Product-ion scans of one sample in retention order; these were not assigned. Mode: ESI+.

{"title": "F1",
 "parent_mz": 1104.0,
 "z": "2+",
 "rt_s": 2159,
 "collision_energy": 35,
 "peak_list": [[1671.8,11],[1655.9,35],[1599.6,12],[1540.8,31],[1443.7,17],[1427.7,100],[1410.7,10],[1399.7,18],[1296.6,15],[1280.6,56],[1213.6,15],[1182.8,11],[1166.6,53],[1086.3,51],[1085.4,27],[1081.8,29],[1081.1,52],[1072.2,99],[1063.4,36],[1054.0,11],[1041.5,12],[1010.7,13],[994.6,30],[980.2,17],[927.5,10],[923.5,27],[909.4,11],[808.5,37],[780.4,15],[762.4,16],[716.4,11],[711.5,12],[695.5,41],[667.4,11],[608.4,31],[420.3,14]]}

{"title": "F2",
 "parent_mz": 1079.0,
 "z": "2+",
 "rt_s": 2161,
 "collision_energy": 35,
 "peak_list": [[1880.9,4],[1767.8,1],[1680.7,12],[1667.7,1],[1662.7,2],[1581.7,2],[1566.9,1],[1453.5,1],[1406.7,1],[1335.7,2],[1264.6,4],[1194.6,1],[1193.6,100],[1176.6,11],[1175.6,15],[1158.6,1],[1150.6,3],[1094.7,2],[1063.6,6],[1062.5,1],[1061.3,11],[1060.5,2],[1041.6,8],[1032.7,4],[1007.5,3],[998.0,4],[989.1,2],[964.5,73],[947.6,3],[946.5,7],[932.1,2],[893.5,3],[875.4,1],[802.5,1],[704.5,1],[477.3,1]]}

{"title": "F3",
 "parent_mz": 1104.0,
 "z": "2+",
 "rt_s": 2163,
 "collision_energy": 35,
 "peak_list": [[1671.8,13],[1656.9,17],[1655.9,22],[1540.9,24],[1512.5,14],[1444.6,20],[1443.7,33],[1428.7,46],[1427.8,74],[1410.7,12],[1399.6,15],[1297.6,21],[1296.6,16],[1281.7,16],[1280.7,42],[1213.5,14],[1182.8,19],[1166.6,38],[1086.8,44],[1085.9,24],[1082.5,16],[1081.7,37],[1072.4,100],[1063.4,34],[1041.3,13],[1010.6,14],[994.5,26],[980.0,14],[927.4,13],[923.5,24],[808.6,27],[780.5,13],[762.4,17],[711.5,17],[695.4,43],[608.4,29]]}

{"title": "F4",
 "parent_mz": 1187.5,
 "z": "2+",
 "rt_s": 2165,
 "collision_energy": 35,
 "peak_list": [[1903.9,10],[1789.9,12],[1788.8,19],[1710.7,14],[1702.0,12],[1573.9,10],[1572.7,30],[1540.7,38],[1523.6,15],[1522.7,16],[1444.9,18],[1443.8,44],[1357.9,23],[1356.7,55],[1169.7,17],[1165.6,9],[1164.5,50],[1163.5,42],[1162.4,9],[1147.6,9],[1146.5,49],[1145.4,42],[1128.5,14],[1018.5,9],[982.5,15],[933.6,19],[913.5,19],[896.3,9],[895.2,10],[835.5,20],[834.5,100],[763.5,27],[664.3,26],[655.5,11],[568.3,10],[549.3,15]]}

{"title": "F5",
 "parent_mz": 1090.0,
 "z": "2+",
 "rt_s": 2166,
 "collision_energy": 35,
 "peak_list": [[1704.0,9],[1702.9,7],[1680.8,6],[1286.7,7],[1216.8,8],[1215.8,46],[1193.6,26],[1176.5,15],[1175.5,16],[1172.7,6],[1073.7,8],[1072.8,32],[1072.0,31],[1068.6,11],[1067.7,33],[1063.9,10],[1059.4,14],[1058.7,12],[1052.4,9],[1043.9,8],[1026.9,11],[1026.2,6],[1024.0,17],[1022.4,5],[1015.3,6],[1009.2,9],[1000.4,7],[987.6,26],[986.6,100],[984.1,9],[975.4,6],[965.4,7],[964.5,23],[943.3,10],[805.6,12],[499.3,8]]}

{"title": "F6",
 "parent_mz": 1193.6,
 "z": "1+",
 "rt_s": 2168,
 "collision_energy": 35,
 "peak_list": [[1176.6,43],[1175.6,100],[1174.8,6],[1170.5,2],[1165.8,3],[1158.7,13],[1157.6,12],[1148.7,3],[1147.4,2],[1130.7,2],[1129.6,2],[1128.6,4],[1084.5,2],[1079.3,2],[1077.5,2],[1061.4,3],[1021.8,2],[1007.6,2],[992.5,3],[990.5,3],[981.5,2],[974.4,2],[933.7,2],[921.5,2],[899.1,2],[894.5,4],[893.5,3],[887.3,2],[882.6,2],[864.9,2],[795.6,2],[777.4,2],[774.4,2],[759.3,2],[681.5,3],[658.5,2]]}

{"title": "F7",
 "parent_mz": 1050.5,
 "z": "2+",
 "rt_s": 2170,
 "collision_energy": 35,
 "peak_list": [[1880.8,2],[1767.7,3],[1680.8,13],[1663.8,2],[1662.7,2],[1581.8,3],[1453.7,2],[1278.6,3],[1207.8,5],[1194.5,2],[1193.6,99],[1176.5,17],[1175.6,23],[1158.5,2],[1094.5,4],[1093.6,4],[1033.2,12],[1032.3,6],[1023.8,2],[1007.5,5],[1006.5,4],[998.0,5],[989.6,2],[989.0,2],[940.9,2],[931.9,6],[907.5,100],[893.5,4],[890.6,5],[889.5,11],[875.6,2],[841.0,2],[822.4,2],[802.6,3],[670.3,2],[420.2,2]]}

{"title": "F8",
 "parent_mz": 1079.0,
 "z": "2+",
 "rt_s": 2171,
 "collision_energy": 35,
 "peak_list": [[1880.8,5],[1767.7,1],[1680.9,13],[1667.9,2],[1662.9,2],[1581.7,3],[1453.6,2],[1406.8,1],[1335.7,2],[1264.6,4],[1193.5,100],[1176.6,10],[1175.6,12],[1157.7,1],[1150.7,3],[1094.6,3],[1063.6,5],[1062.8,2],[1061.7,8],[1060.8,8],[1047.4,1],[1041.6,9],[1032.7,3],[1025.9,1],[1023.6,2],[1007.5,4],[998.0,2],[988.9,2],[964.5,60],[947.6,2],[946.6,5],[931.9,2],[893.4,4],[822.4,1],[802.4,2],[477.3,2]]}

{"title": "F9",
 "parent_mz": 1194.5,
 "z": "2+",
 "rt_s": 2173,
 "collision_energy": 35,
 "peak_list": [[1918.0,3],[1803.1,7],[1715.7,3],[1611.8,3],[1587.8,4],[1586.7,6],[1541.7,3],[1540.8,7],[1523.7,4],[1522.7,5],[1505.7,3],[1458.7,7],[1457.8,13],[1370.7,13],[1207.6,4],[1177.7,51],[1176.6,100],[1167.7,3],[1164.6,9],[1163.7,16],[1162.9,4],[1159.6,16],[1158.7,13],[1146.4,10],[1145.4,6],[1128.4,3],[1062.7,3],[1062.0,4],[982.4,5],[947.7,6],[913.7,3],[849.7,3],[848.5,24],[777.6,5],[678.4,6],[655.5,3]]}

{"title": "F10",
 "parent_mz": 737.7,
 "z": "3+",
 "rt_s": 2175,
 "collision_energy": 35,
 "peak_list": [[1120.7,37],[1091.7,41],[1034.3,30],[1033.1,100],[1024.5,63],[1000.2,46],[997.6,45],[991.9,60],[905.0,95],[896.5,39],[878.4,51],[848.5,57],[839.9,45],[791.6,45],[774.9,36],[766.5,75],[726.3,61],[725.4,35],[720.7,32],[720.0,29],[719.2,82],[716.3,31],[711.0,74],[707.0,32],[702.4,40],[701.1,42],[693.8,29],[677.5,37],[663.5,70],[659.1,32],[646.3,31],[602.0,32],[560.8,43],[546.6,36],[516.4,31],[403.3,47]]}

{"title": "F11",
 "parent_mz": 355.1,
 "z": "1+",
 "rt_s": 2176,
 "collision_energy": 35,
 "peak_list": [[339.1,4],[338.2,4],[337.1,6],[336.3,2],[284.9,17],[269.0,2],[267.1,100]]}

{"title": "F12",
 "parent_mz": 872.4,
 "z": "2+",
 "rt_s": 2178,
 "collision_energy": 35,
 "peak_list": [[1598.0,7],[1579.8,9],[1317.7,15],[1316.7,7],[1315.7,16],[1298.7,20],[1297.6,10],[1264.7,7],[1202.7,14],[1151.6,7],[1101.7,17],[1057.6,20],[1056.9,8],[1055.6,10],[1039.5,34],[1021.5,15],[988.6,36],[968.6,11],[956.5,15],[938.4,16],[920.4,7],[901.5,16],[855.3,11],[854.6,17],[854.0,10],[825.5,8],[807.5,13],[788.7,70],[788.0,10],[756.4,10],[738.3,8],[703.6,8],[687.4,100],[575.5,20],[523.5,8],[428.3,41]]}

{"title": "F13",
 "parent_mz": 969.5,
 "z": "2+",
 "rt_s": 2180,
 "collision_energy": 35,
 "peak_list": [[1752.7,2],[1610.8,100],[1593.8,2],[1592.8,3],[1546.8,4],[1400.7,41],[1382.7,2],[1336.6,2],[1328.5,2],[1237.6,9],[1161.7,4],[1150.6,8],[1090.6,5],[1079.5,4],[1063.3,4],[1019.5,4],[951.8,4],[950.5,3],[948.0,2],[947.2,3],[937.6,7],[919.6,8],[911.1,14],[902.2,11],[897.1,2],[859.5,2],[854.5,2],[848.4,7],[805.9,5],[797.1,5],[788.4,2],[777.5,5],[701.4,3],[692.3,2],[538.3,7],[328.3,13]]}

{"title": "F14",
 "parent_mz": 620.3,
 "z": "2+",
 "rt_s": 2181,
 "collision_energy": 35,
 "peak_list": [[977.4,12],[968.4,22],[807.5,93],[805.3,23],[734.1,8],[694.5,100],[637.4,9],[611.5,11],[610.6,15],[605.2,9],[603.4,13],[602.4,51],[601.3,59],[587.6,7],[584.1,10],[583.2,14],[577.1,8],[576.1,6],[556.4,6],[546.3,20],[527.8,7],[518.4,14],[506.4,26],[504.4,9],[501.2,9],[493.5,9],[492.6,53],[435.2,40],[433.2,20],[415.3,7],[405.2,20],[387.2,12],[377.3,7],[376.2,8],[320.2,10],[272.3,21]]}

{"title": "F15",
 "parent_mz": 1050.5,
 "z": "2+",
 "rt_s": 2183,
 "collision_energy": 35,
 "peak_list": [[1880.9,3],[1680.7,10],[1662.8,2],[1581.7,4],[1453.6,3],[1207.5,5],[1194.6,4],[1193.5,96],[1192.9,5],[1176.6,14],[1175.6,25],[1158.6,2],[1157.5,3],[1094.6,4],[1093.7,3],[1033.6,6],[1032.9,24],[1032.0,4],[1028.9,3],[1023.3,2],[1007.6,3],[1006.6,7],[998.5,4],[990.9,3],[989.2,7],[941.2,3],[932.0,6],[923.0,4],[907.4,100],[893.3,4],[890.5,5],[889.6,13],[875.7,3],[841.2,2],[822.6,2],[802.5,4]]}

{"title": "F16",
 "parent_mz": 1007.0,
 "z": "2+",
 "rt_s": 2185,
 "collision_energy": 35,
 "peak_list": [[1695.6,20],[1598.8,16],[1549.8,19],[1420.9,17],[1134.6,32],[1121.5,22],[1120.7,32],[991.8,32],[991.1,20],[989.6,86],[988.6,100],[984.2,19],[980.0,13],[975.8,21],[974.8,38],[963.4,14],[962.6,26],[961.8,36],[961.0,26],[959.7,15],[957.3,17],[953.4,27],[952.0,13],[944.7,20],[932.2,17],[907.5,13],[905.6,38],[904.9,27],[896.4,34],[886.4,44],[879.5,20],[878.7,30],[874.5,29],[849.3,14],[848.7,24],[800.3,28]]}

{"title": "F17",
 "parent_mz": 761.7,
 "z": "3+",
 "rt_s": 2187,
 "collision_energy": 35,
 "peak_list": [[1108.6,8],[1075.7,5],[1074.6,15],[1069.6,55],[1069.0,63],[1061.2,12],[1060.4,51],[1052.2,6],[1051.6,13],[1020.4,6],[1012.8,29],[1003.9,24],[995.4,8],[962.6,14],[961.5,53],[956.3,18],[947.4,13],[890.8,12],[882.2,9],[846.6,12],[834.2,6],[750.3,100],[744.5,15],[741.3,13],[719.4,12],[710.8,7],[662.1,15],[653.6,16],[652.9,20],[644.2,8],[639.1,8],[605.7,18],[596.6,23],[588.5,6],[587.7,6],[504.4,7]]}

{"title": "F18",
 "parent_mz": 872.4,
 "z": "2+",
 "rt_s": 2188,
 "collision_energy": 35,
 "peak_list": [[1597.9,5],[1411.7,7],[1351.8,4],[1265.7,5],[1264.7,7],[1102.7,7],[1101.7,18],[1058.6,7],[1057.5,19],[1040.5,9],[1039.5,33],[1022.6,5],[1021.4,12],[989.7,12],[988.6,40],[970.6,7],[957.5,6],[956.5,16],[938.4,21],[920.4,7],[908.3,7],[902.7,5],[901.6,16],[854.7,17],[825.4,8],[807.4,12],[789.6,19],[788.5,83],[756.4,10],[738.3,9],[720.4,7],[688.5,20],[687.4,100],[643.4,5],[461.4,4],[428.4,6]]}

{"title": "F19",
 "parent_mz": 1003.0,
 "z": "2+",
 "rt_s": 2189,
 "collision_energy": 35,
 "peak_list": [[1593.8,100],[1472.9,65],[1443.9,8],[1442.9,16],[1441.9,9],[1408.7,4],[1383.6,9],[1359.7,8],[1270.5,20],[1253.7,8],[1142.6,24],[1061.7,4],[1049.6,3],[986.8,6],[985.5,15],[984.5,14],[971.2,8],[970.2,3],[968.6,3],[966.5,4],[958.9,3],[956.6,8],[955.9,4],[911.1,4],[863.7,8],[846.8,8],[797.4,61],[793.4,4],[777.5,5],[735.6,10],[721.8,4],[646.5,8],[636.3,4],[533.3,46],[412.2,6],[384.3,4]]}

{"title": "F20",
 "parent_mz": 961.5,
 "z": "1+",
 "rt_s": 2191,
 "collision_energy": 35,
 "peak_list": [[944.6,58],[943.7,30],[846.6,69],[815.5,25],[798.4,34],[797.3,18],[780.4,12],[770.5,20],[702.5,100],[701.8,11],[685.3,83],[684.5,37],[674.4,10],[667.3,45],[666.5,10],[657.3,27],[639.5,12],[617.5,63],[589.2,34],[587.4,15],[572.2,37],[571.3,19],[570.2,18],[554.2,23],[553.5,10],[526.3,23],[504.4,26],[474.2,10],[473.3,9],[458.2,26],[457.1,9],[441.1,16],[413.3,16],[373.4,12],[345.2,12],[343.1,20]]}

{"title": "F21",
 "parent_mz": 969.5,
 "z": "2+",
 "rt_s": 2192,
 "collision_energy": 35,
 "peak_list": [[1611.9,62],[1610.8,100],[1610.2,11],[1547.9,3],[1546.9,3],[1401.7,23],[1400.7,42],[1383.6,4],[1237.6,7],[1161.4,4],[1150.8,8],[1129.6,4],[1090.6,6],[1079.6,7],[1063.8,5],[1062.4,5],[1019.5,4],[952.8,4],[951.9,13],[951.1,3],[948.0,4],[947.2,3],[938.1,7],[937.4,3],[919.5,12],[911.2,20],[902.6,5],[902.0,7],[848.5,11],[806.2,7],[797.5,4],[796.8,3],[777.2,5],[701.5,4],[538.3,10],[328.3,19]]}

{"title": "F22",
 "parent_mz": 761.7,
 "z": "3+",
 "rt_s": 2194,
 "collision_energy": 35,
 "peak_list": [[1108.6,5],[1074.7,15],[1069.4,100],[1061.2,10],[1060.4,46],[1051.8,14],[1013.2,8],[1012.5,19],[1004.6,5],[1003.9,20],[994.9,8],[962.7,11],[961.6,49],[956.3,13],[947.3,11],[890.7,10],[881.9,9],[846.6,10],[834.1,6],[825.4,6],[750.2,92],[744.5,15],[743.6,7],[741.4,11],[719.5,9],[710.8,7],[662.0,10],[653.6,13],[653.0,15],[644.3,9],[639.1,7],[606.1,7],[605.4,14],[596.6,22],[587.8,6],[504.3,6]]}

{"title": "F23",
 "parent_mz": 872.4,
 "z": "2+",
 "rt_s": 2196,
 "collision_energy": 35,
 "peak_list": [[1597.7,9],[1412.0,6],[1317.7,5],[1315.6,5],[1298.6,5],[1283.5,5],[1264.8,8],[1101.9,18],[1057.5,31],[1039.4,36],[1021.4,17],[1016.4,10],[988.5,50],[970.8,5],[956.5,20],[938.4,25],[920.4,8],[908.4,5],[901.6,25],[883.6,5],[855.6,8],[854.6,26],[853.7,12],[843.5,5],[825.3,12],[807.1,15],[788.6,80],[788.0,8],[756.5,11],[738.2,11],[720.4,7],[687.4,100],[643.2,5],[625.3,5],[575.3,8],[428.4,15]]}

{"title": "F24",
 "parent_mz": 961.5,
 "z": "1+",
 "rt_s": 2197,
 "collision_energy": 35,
 "peak_list": [[944.6,54],[943.6,59],[942.7,24],[925.3,11],[917.7,11],[896.5,10],[860.6,14],[846.7,66],[815.5,22],[798.4,36],[797.4,16],[780.5,16],[770.4,19],[702.3,100],[685.4,70],[684.5,44],[683.4,17],[667.4,46],[657.4,25],[639.5,10],[617.6,47],[589.3,39],[587.4,11],[586.4,11],[572.4,38],[571.4,19],[570.3,18],[554.1,21],[526.2,21],[504.5,28],[473.2,12],[458.2,13],[441.1,15],[413.3,13],[373.2,15],[343.3,11]]}

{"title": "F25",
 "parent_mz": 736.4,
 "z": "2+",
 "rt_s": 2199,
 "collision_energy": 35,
 "peak_list": [[1325.7,25],[1307.9,7],[1199.5,7],[1139.6,29],[1121.6,15],[1086.7,72],[1026.7,9],[927.5,5],[926.5,44],[858.5,33],[855.7,30],[841.4,7],[840.5,46],[838.3,5],[823.5,6],[822.4,6],[727.6,30],[726.6,9],[718.6,29],[717.8,14],[714.6,8],[713.6,15],[710.4,8],[709.5,23],[691.7,5],[670.8,5],[636.4,5],[622.0,6],[617.4,6],[614.4,100],[600.4,8],[599.4,17],[581.4,10],[528.5,18],[368.2,18],[333.2,24]]}

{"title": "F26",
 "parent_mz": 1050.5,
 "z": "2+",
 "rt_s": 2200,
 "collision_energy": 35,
 "peak_list": [[1880.8,4],[1680.9,9],[1581.8,3],[1511.8,3],[1207.8,7],[1193.6,100],[1192.9,6],[1176.6,11],[1175.5,17],[1094.6,6],[1093.8,4],[1076.0,4],[1033.7,7],[1032.9,23],[1032.0,6],[1030.0,3],[1029.2,6],[1028.5,4],[1019.1,4],[1018.2,5],[1016.9,5],[1014.3,3],[1010.2,3],[1007.8,3],[1007.1,4],[1006.2,7],[998.1,3],[988.6,5],[922.9,4],[907.5,84],[893.4,6],[890.4,3],[889.5,11],[882.7,4],[802.3,5],[771.6,4]]}

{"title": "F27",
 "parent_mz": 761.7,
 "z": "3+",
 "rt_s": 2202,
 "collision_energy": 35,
 "peak_list": [[1108.6,9],[1074.8,17],[1069.6,64],[1069.0,59],[1060.8,39],[1060.1,19],[1051.8,16],[1012.7,38],[1003.9,24],[962.7,14],[961.5,55],[956.5,8],[955.9,9],[947.3,14],[890.6,10],[881.8,9],[846.5,12],[750.3,100],[749.7,17],[746.8,12],[744.4,33],[743.3,13],[741.4,17],[719.6,13],[711.3,9],[661.9,16],[653.6,20],[653.0,21],[644.6,11],[640.0,9],[639.2,17],[630.5,9],[605.4,27],[597.1,11],[596.4,18],[587.7,12]]}

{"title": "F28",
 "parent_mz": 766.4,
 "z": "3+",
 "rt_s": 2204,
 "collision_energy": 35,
 "peak_list": [[1210.7,6],[1090.7,8],[1078.2,51],[1077.5,100],[1069.4,41],[1068.5,22],[1060.2,19],[1021.3,13],[1012.4,11],[978.6,9],[977.6,32],[976.8,14],[975.6,10],[964.6,6],[955.8,5],[862.6,8],[825.6,5],[755.9,39],[755.1,26],[750.2,9],[749.3,15],[748.4,7],[747.2,15],[746.1,17],[740.4,6],[719.8,14],[662.2,14],[653.9,9],[653.2,19],[645.1,7],[644.4,8],[639.4,10],[605.7,22],[597.6,5],[596.8,16],[588.1,6]]}

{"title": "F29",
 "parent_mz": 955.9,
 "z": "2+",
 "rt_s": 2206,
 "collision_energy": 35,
 "peak_list": [[1790.7,3],[1778.9,28],[1778.3,4],[1521.8,3],[1464.7,3],[1450.8,5],[1446.5,3],[1348.6,2],[1292.9,4],[1221.6,2],[1163.9,4],[1134.5,3],[1116.5,5],[1030.6,4],[1000.4,4],[938.7,8],[937.9,12],[937.0,3],[933.4,4],[929.2,2],[928.0,3],[924.8,2],[918.5,2],[906.2,2],[890.7,4],[889.9,100],[881.8,2],[881.0,9],[875.3,2],[788.1,2],[777.6,15],[761.5,2],[690.3,6],[662.5,2],[633.5,3],[447.3,3]]}

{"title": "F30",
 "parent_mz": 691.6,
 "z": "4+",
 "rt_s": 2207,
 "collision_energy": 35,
 "peak_list": [[1163.5,3],[1115.0,4],[1018.8,2],[852.0,5],[816.8,2],[814.9,2],[813.8,36],[808.0,3],[776.1,100],[770.3,6],[743.8,7],[683.4,3],[682.2,3],[681.1,3],[679.9,3],[679.0,7],[675.4,2],[674.3,16],[673.3,22],[670.0,2],[668.4,2],[666.4,2],[664.7,4],[663.5,30],[659.4,3],[656.7,4],[656.0,2],[655.3,3],[653.4,2],[645.2,3],[634.3,3],[582.4,6],[439.3,2],[394.3,2],[308.2,3],[291.3,2]]}

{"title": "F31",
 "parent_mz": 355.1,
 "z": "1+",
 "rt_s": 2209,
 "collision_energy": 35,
 "peak_list": [[339.2,4],[338.2,2],[337.1,5],[336.4,2],[311.0,1],[284.9,16],[269.1,2],[267.0,100]]}

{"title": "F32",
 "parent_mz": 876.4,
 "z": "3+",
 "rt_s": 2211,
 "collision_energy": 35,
 "peak_list": [[1257.5,100],[1256.7,67],[1253.0,5],[1248.4,9],[1214.3,12],[1213.5,34],[1185.8,6],[1185.0,9],[1142.4,5],[1141.6,27],[1140.7,5],[1098.6,12],[1097.8,20],[1089.0,4],[1074.9,4],[1063.4,6],[1016.9,64],[1016.2,70],[1008.2,7],[993.5,4],[992.5,12],[864.8,17],[859.5,9],[858.7,11],[858.0,11],[845.2,4],[840.3,5],[818.9,8],[783.2,6],[597.4,6],[579.3,11],[481.3,8],[434.3,6],[428.4,5],[416.1,6],[347.2,5]]}

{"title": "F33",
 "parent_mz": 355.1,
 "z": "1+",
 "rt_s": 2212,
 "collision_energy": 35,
 "peak_list": [[339.1,4],[338.1,1],[337.3,5],[336.5,2],[309.1,1],[285.0,15],[284.4,2],[269.1,2],[267.0,100]]}

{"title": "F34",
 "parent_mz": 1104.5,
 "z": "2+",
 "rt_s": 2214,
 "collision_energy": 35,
 "peak_list": [[1672.9,18],[1557.8,16],[1541.8,16],[1444.9,25],[1443.9,37],[1428.9,48],[1427.8,50],[1297.6,26],[1296.6,16],[1281.8,28],[1280.8,30],[1182.6,25],[1166.7,43],[1087.4,16],[1086.6,61],[1085.7,43],[1082.4,26],[1081.4,20],[1077.2,21],[1073.6,21],[1072.7,100],[1072.0,61],[1063.9,21],[1063.0,17],[1040.6,15],[1010.6,24],[994.7,32],[923.4,18],[824.5,20],[808.6,30],[711.4,22],[695.5,39],[651.4,15],[647.3,17],[624.3,18],[420.3,16]]}

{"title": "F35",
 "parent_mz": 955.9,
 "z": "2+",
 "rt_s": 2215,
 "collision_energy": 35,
 "peak_list": [[1790.9,2],[1779.9,8],[1778.9,13],[1450.8,3],[1447.6,1],[1446.5,2],[1360.6,2],[1292.7,2],[1221.5,2],[1163.7,2],[1134.4,2],[1117.6,1],[1116.8,3],[1030.4,3],[1003.5,3],[1000.5,2],[938.8,9],[937.9,6],[933.7,1],[929.9,1],[925.3,2],[917.6,1],[912.1,2],[891.7,3],[890.2,100],[882.0,2],[881.1,6],[778.5,2],[777.5,8],[761.5,3],[749.5,3],[691.5,2],[690.5,4],[633.5,1],[447.4,2],[419.3,1]]}

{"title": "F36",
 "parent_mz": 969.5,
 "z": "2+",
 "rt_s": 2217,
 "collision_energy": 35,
 "peak_list": [[1611.9,46],[1610.7,100],[1401.6,10],[1400.7,37],[1329.0,7],[1237.5,8],[1161.7,4],[1079.4,5],[1064.0,18],[1009.5,5],[952.7,7],[951.6,21],[948.7,5],[947.9,8],[946.9,5],[942.0,5],[937.5,10],[933.6,6],[931.7,8],[929.6,6],[920.7,6],[919.6,7],[912.9,18],[911.2,15],[906.4,5],[902.0,6],[888.7,4],[849.6,5],[848.3,12],[847.1,4],[797.1,6],[777.4,7],[701.4,5],[653.4,5],[538.5,5],[328.3,13]]}

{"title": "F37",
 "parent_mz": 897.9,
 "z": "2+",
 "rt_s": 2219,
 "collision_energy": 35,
 "peak_list": [[1567.8,3],[1348.6,12],[1330.5,16],[1312.6,3],[1162.7,3],[1144.6,6],[1105.5,8],[1087.4,13],[1069.5,5],[1018.4,21],[1003.7,11],[1000.5,44],[982.4,7],[890.5,3],[887.4,5],[883.9,5],[880.2,31],[879.0,4],[875.8,3],[875.0,4],[873.6,4],[872.6,6],[871.7,3],[869.3,7],[866.8,4],[860.4,3],[830.6,4],[824.4,3],[816.3,3],[778.5,5],[777.5,100],[774.4,8],[759.5,5],[690.4,36],[633.5,13],[447.3,21]]}

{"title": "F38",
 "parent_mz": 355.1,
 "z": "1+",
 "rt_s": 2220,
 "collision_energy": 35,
 "peak_list": [[339.1,5],[337.1,5],[336.4,1],[284.9,18],[269.1,1],[267.0,100]]}

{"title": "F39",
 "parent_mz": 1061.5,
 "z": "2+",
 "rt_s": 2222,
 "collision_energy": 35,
 "peak_list": [[1916.8,10],[1717.1,20],[1617.8,9],[1489.9,9],[1324.3,11],[1229.6,58],[1207.6,27],[1190.6,13],[1189.5,26],[1143.4,13],[1046.8,12],[1044.8,10],[1043.8,100],[1042.8,42],[1039.6,17],[1038.7,20],[1035.6,15],[1031.4,16],[1030.4,33],[1028.8,17],[1016.3,28],[1007.8,11],[1006.9,10],[999.8,10],[959.4,12],[950.1,16],[949.4,10],[948.1,9],[929.3,18],[915.5,61],[897.6,16],[893.7,21],[879.4,9],[878.7,9],[875.6,14],[801.1,9]]}

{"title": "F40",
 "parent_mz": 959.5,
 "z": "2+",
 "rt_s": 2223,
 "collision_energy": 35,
 "peak_list": [[1557.7,13],[1539.9,13],[1459.9,22],[1358.6,48],[1357.6,71],[1340.7,22],[1339.7,18],[1258.7,16],[1231.7,29],[1230.8,65],[1187.7,24],[1144.9,28],[1143.8,87],[943.9,14],[942.6,14],[941.9,93],[941.2,25],[938.0,22],[937.3,21],[928.2,29],[915.5,13],[913.6,15],[902.3,17],[845.7,29],[836.6,16],[813.3,20],[796.0,32],[787.7,18],[775.3,27],[757.6,20],[731.5,41],[660.5,39],[567.5,13],[562.4,14],[561.5,100],[361.2,18]]}

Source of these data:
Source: Homo sapiens
MS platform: Thermo LTQ XL
Study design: In-gel proteomic characterization of pooled exercise-induced sweat to deepen coverage of the sweat protein content. Pooled sweat was separated on two SDS-PAGE gels with different loading (peptide-based vs protein-based), and gel slices were analysed.
Fraction: gel slice G
Treatment: exercise on treadmill
Method: gel loaded with 2ug_Protein
Material: sweat
Sample: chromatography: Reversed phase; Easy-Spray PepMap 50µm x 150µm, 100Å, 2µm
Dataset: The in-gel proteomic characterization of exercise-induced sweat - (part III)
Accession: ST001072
